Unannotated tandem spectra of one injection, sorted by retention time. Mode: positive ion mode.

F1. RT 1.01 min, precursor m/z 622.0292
223.935 (6), 260.058 (6), 331.987 (8), 333.941 (7), 341.211 (6), 349.146 (7), 393.971 (9), 415.974 (8), 455.981 (7), 475.033 (6), 475.993 (7), 476.986 (7), 500.784 (7), 506.107 (6), 540.003 (15), 558.013 (16), 588.444 (6), 622.030 (100)

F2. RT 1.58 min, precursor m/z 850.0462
293.152 (9), 364.094 (8), 583.973 (8), 600.737 (9), 646.041 (9), 662.802 (8), 676.013 (7), 676.973 (9), 678.709 (10), 687.720 (8), 694.978 (10), 767.976 (10), 807.999 (100), 808.117 (7), 808.991 (26), 810.078 (7), 847.936 (8), 850.049 (27)

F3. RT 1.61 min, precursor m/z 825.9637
245.937 (7), 262.929 (7), 378.912 (13), 420.852 (7), 540.293 (10), 559.931 (7), 579.872 (7), 581.943 (14), 590.861 (7), 666.712 (8), 687.934 (10), 690.898 (7), 694.957 (9), 695.947 (9), 697.620 (8), 701.531 (8), 763.454 (9), 825.963 (100)

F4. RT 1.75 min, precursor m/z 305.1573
157.900 (6), 166.965 (6), 173.079 (9), 175.061 (6), 204.123 (6), 209.086 (7), 215.051 (6), 227.100 (6), 228.891 (7), 229.081 (6), 233.993 (6), 245.896 (7), 247.152 (7), 263.229 (7), 288.045 (6), 303.222 (11), 303.291 (7), 305.157 (100)

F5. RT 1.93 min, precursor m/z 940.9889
80.875 (78), 498.493 (90), 595.806 (78), 724.426 (75), 766.069 (80), 770.676 (80), 789.459 (82), 799.754 (94), 851.022 (82), 857.561 (84), 907.249 (86), 922.045 (75), 939.185 (100)

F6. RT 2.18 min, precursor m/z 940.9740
346.900 (69), 498.493 (74), 642.353 (69), 674.826 (69), 677.978 (100), 772.749 (70), 789.168 (69), 840.729 (91), 933.093 (54)

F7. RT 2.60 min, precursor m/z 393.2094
149.026 (17), 167.032 (21), 193.070 (9), 207.131 (9), 247.988 (9), 253.973 (9), 255.107 (9), 261.047 (11), 313.109 (9), 317.085 (9), 318.094 (10), 326.079 (10), 327.236 (10), 336.007 (13), 336.189 (9), 347.156 (9), 378.208 (10), 393.208 (100)

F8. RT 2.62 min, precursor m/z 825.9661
199.056 (12), 277.901 (9), 337.940 (9), 357.896 (10), 377.070 (11), 424.182 (9), 449.896 (9), 462.210 (10), 521.200 (13), 566.397 (11), 596.919 (10), 611.872 (9), 637.927 (16), 686.222 (9), 766.283 (10), 780.453 (9), 823.020 (9), 825.964 (100)

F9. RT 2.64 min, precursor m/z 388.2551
133.086 (12), 149.024 (9), 166.084 (4), 177.112 (17), 221.138 (5), 222.148 (4), 233.015 (5), 234.008 (6), 250.137 (5), 265.157 (4), 283.179 (8), 308.148 (11), 309.155 (6), 327.199 (6), 371.227 (100), 372.226 (11), 386.286 (4), 388.253 (16)

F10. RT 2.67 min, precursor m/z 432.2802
98.066 (9), 99.908 (9), 131.037 (11), 133.088 (20), 177.111 (21), 180.983 (9), 196.087 (9), 201.080 (10), 207.142 (9), 221.141 (10), 255.981 (10), 276.943 (9), 298.309 (10), 321.147 (13), 327.193 (12), 415.254 (100), 416.258 (20), 432.277 (16)

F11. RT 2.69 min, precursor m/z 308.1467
121.108 (5), 161.072 (5), 165.069 (6), 183.062 (7), 195.077 (7), 203.007 (5), 207.105 (6), 207.179 (6), 222.083 (5), 230.969 (5), 244.103 (6), 249.105 (5), 258.097 (6), 262.135 (5), 276.118 (12), 290.135 (11), 306.169 (7), 308.145 (100)

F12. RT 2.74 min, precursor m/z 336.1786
163.111 (6), 174.090 (53), 175.099 (7), 190.083 (4), 222.122 (4), 256.055 (6), 257.976 (4), 262.135 (5), 263.145 (5), 275.058 (6), 284.106 (4), 302.091 (4), 306.165 (5), 319.179 (6), 320.141 (5), 334.128 (5), 334.166 (11), 336.176 (100)

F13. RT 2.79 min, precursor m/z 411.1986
153.092 (6), 215.071 (7), 219.098 (23), 235.106 (7), 245.042 (6), 272.769 (6), 296.319 (6), 305.160 (20), 336.181 (48), 337.187 (11), 345.155 (6), 361.179 (6), 408.171 (8), 409.162 (6), 409.219 (7), 409.237 (6), 409.303 (7), 411.197 (100)

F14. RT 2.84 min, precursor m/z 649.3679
155.088 (6), 188.165 (6), 200.127 (6), 210.112 (6), 215.127 (6), 269.112 (9), 323.149 (7), 335.173 (9), 336.177 (100), 337.182 (14), 338.155 (21), 349.187 (7), 352.168 (6), 438.513 (6), 604.573 (6), 631.213 (7), 646.269 (7), 647.341 (8)

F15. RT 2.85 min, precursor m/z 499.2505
119.105 (12), 155.091 (11), 172.083 (13), 174.086 (22), 244.100 (21), 275.101 (13), 288.816 (13), 319.156 (11), 328.148 (11), 333.112 (12), 334.047 (15), 343.111 (15), 384.153 (12), 393.203 (68), 394.214 (15), 463.503 (12), 497.215 (16), 499.251 (100)

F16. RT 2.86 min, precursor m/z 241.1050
98.981 (4), 135.087 (3), 137.098 (3), 161.054 (3), 162.972 (12), 163.111 (3), 165.061 (3), 180.985 (4), 193.084 (3), 195.141 (3), 207.025 (3), 208.066 (3), 210.065 (3), 224.111 (3), 226.216 (3), 239.092 (3), 239.126 (7), 241.105 (100)

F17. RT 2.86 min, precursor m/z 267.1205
122.093 (8), 123.044 (8), 125.031 (8), 137.095 (11), 162.093 (8), 165.144 (8), 178.090 (9), 180.097 (9), 182.857 (8), 189.080 (9), 197.117 (9), 201.032 (10), 206.120 (8), 210.143 (8), 234.127 (9), 249.103 (9), 265.106 (20), 267.119 (100)

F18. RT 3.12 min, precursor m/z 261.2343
97.028 (65), 103.029 (74), 103.991 (69), 105.072 (63), 122.102 (63), 133.096 (66), 143.041 (60), 147.017 (64), 147.119 (61), 159.115 (89), 184.164 (64), 185.162 (64), 193.058 (70), 197.973 (65), 239.034 (67), 259.139 (100), 259.169 (64), 259.280 (65)

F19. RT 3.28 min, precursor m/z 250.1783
109.068 (5), 123.030 (5), 140.057 (5), 147.115 (8), 150.059 (6), 151.111 (5), 164.046 (5), 171.077 (5), 180.058 (5), 183.088 (5), 189.190 (5), 201.021 (5), 208.086 (5), 219.044 (5), 222.193 (5), 240.063 (5), 248.135 (11), 250.178 (100)

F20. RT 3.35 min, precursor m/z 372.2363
105.073 (7), 130.070 (6), 134.106 (7), 138.057 (8), 161.132 (11), 173.024 (7), 179.103 (8), 190.059 (7), 221.114 (7), 225.163 (14), 229.119 (15), 231.102 (8), 240.103 (6), 268.263 (7), 284.133 (8), 327.151 (8), 333.156 (12), 372.234 (100)

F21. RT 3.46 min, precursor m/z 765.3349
179.132 (8), 257.046 (8), 271.065 (8), 301.840 (9), 307.042 (8), 323.144 (8), 327.164 (8), 387.452 (8), 434.210 (8), 441.209 (12), 562.175 (10), 570.240 (8), 585.253 (10), 586.274 (12), 671.206 (8), 729.375 (8), 736.350 (9), 765.334 (100)

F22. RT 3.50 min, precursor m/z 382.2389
117.074 (3), 148.072 (4), 162.053 (3), 245.078 (3), 251.140 (3), 251.221 (3), 260.198 (5), 261.195 (4), 276.183 (3), 305.175 (4), 318.240 (15), 319.245 (9), 339.154 (3), 366.665 (3), 379.244 (5), 380.202 (3), 380.254 (5), 382.238 (100)

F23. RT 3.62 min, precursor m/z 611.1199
46.941 (10), 106.117 (11), 142.140 (10), 177.111 (10), 332.666 (9), 338.276 (10), 376.118 (27), 410.076 (24), 412.080 (12), 427.731 (10), 478.230 (11), 479.711 (9), 520.065 (10), 572.238 (9), 574.244 (11), 595.334 (10), 609.109 (97), 611.121 (100)

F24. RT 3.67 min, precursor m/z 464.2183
133.027 (4), 143.088 (4), 179.068 (7), 183.121 (4), 211.202 (5), 243.145 (4), 285.245 (5), 290.197 (4), 293.162 (4), 303.251 (4), 327.153 (4), 329.060 (4), 336.191 (4), 349.195 (4), 419.152 (5), 432.415 (4), 462.223 (5), 464.218 (100)

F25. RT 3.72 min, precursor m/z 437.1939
157.105 (15), 169.078 (11), 175.110 (11), 208.081 (14), 238.083 (16), 271.059 (11), 277.142 (11), 354.189 (16), 363.156 (11), 386.217 (25), 387.879 (12), 389.178 (14), 390.229 (12), 404.223 (16), 418.225 (18), 419.295 (15), 435.211 (17), 437.190 (100)

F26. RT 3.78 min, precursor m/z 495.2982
191.117 (7), 194.152 (8), 221.111 (11), 229.114 (8), 231.043 (9), 235.098 (37), 253.112 (21), 255.094 (8), 260.992 (9), 267.127 (20), 285.138 (53), 397.181 (8), 409.054 (8), 439.826 (9), 459.484 (8), 463.284 (9), 481.313 (10), 495.297 (100)

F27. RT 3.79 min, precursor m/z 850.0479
199.117 (11), 237.075 (10), 292.191 (10), 373.200 (10), 435.193 (11), 437.190 (28), 438.197 (12), 491.232 (11), 546.738 (11), 583.982 (10), 623.244 (12), 625.219 (10), 626.282 (10), 726.307 (10), 808.000 (100), 809.006 (23), 846.412 (10), 850.047 (26)

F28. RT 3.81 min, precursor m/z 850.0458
48.070 (10), 186.060 (10), 250.181 (12), 262.006 (9), 285.168 (10), 433.198 (14), 433.226 (10), 434.207 (23), 437.191 (100), 438.194 (39), 441.228 (10), 615.683 (9), 675.981 (10), 743.898 (9), 807.996 (51), 809.007 (14), 846.420 (17), 850.049 (38)

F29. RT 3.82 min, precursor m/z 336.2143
115.886 (8), 155.024 (8), 180.095 (7), 198.141 (8), 217.105 (7), 221.150 (7), 223.114 (8), 246.136 (7), 251.172 (8), 259.144 (8), 271.141 (9), 293.284 (7), 295.203 (7), 299.201 (7), 302.158 (8), 318.219 (11), 334.201 (12), 336.215 (100)

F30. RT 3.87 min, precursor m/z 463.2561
142.933 (4), 172.041 (4), 173.043 (4), 186.051 (8), 192.040 (4), 208.152 (4), 212.072 (4), 291.178 (4), 299.245 (4), 338.152 (4), 356.217 (8), 410.742 (5), 423.207 (4), 426.978 (4), 444.309 (4), 444.737 (5), 460.240 (7), 463.255 (100)

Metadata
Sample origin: Cyanobacteria
Acquired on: maXis
Preparation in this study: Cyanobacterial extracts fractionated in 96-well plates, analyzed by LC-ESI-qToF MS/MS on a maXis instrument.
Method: LC-ESI-qToF MS/MS, maXis
Study: Cyanobacteria
